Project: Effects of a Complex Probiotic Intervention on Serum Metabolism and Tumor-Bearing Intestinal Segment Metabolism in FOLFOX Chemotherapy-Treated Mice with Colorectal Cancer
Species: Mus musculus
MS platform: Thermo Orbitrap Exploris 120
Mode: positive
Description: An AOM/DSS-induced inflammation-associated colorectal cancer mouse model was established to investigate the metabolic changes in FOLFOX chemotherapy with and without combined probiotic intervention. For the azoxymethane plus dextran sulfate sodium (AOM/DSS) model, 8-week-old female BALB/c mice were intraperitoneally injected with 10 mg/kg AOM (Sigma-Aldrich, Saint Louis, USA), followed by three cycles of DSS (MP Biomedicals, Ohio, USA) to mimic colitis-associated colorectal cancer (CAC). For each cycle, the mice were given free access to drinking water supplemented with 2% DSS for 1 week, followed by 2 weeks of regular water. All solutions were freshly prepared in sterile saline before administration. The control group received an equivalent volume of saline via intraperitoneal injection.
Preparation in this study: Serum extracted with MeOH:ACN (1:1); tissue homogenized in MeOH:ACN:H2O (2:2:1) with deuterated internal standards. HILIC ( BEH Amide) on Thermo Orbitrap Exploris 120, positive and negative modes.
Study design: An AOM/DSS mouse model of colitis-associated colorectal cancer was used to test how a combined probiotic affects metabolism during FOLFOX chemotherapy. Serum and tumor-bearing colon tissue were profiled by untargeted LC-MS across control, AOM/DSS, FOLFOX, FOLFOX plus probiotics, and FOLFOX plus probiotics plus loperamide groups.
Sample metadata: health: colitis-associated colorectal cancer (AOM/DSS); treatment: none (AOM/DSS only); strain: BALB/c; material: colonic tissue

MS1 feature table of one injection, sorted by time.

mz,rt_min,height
179.128,0.37,6.0e5
265.122,0.37,5.3e5
114.091,0.37,5.1e5
201.110,0.37,4.3e5
140.037,0.37,3.4e5
288.192,0.37,3.1e5
193.097,0.37,1.9e5
199.086,0.37,1.9e5
196.154,0.37,1.8e5
363.179,0.37,1.7e5
144.102,0.37,1.5e5
212.164,0.38,1.5e6
189.148,0.38,1.4e6
325.222,0.38,1.3e6
171.138,0.38,8.5e5
205.061,0.38,6.0e5
346.233,0.38,5.1e5
472.311,0.38,5.1e5
370.307,0.38,4.5e5
187.144,0.38,4.3e5
237.087,0.38,3.4e5
265.064,0.38,3.0e5
307.226,0.38,2.6e5
317.088,0.38,2.2e5
187.050,0.38,1.9e5
195.138,0.38,1.7e5
221.165,0.38,1.6e5
147.101,0.38,1.4e5
284.207,0.39,1.9e6
303.232,0.39,1.5e6
386.275,0.39,1.4e6
289.162,0.39,1.3e6
358.368,0.39,1.3e6
415.280,0.39,1.0e6
311.232,0.39,1.0e6
816.574,0.39,9.5e5
243.170,0.39,9.0e5
367.284,0.39,8.3e5
234.098,0.39,7.5e5
158.060,0.39,7.1e5
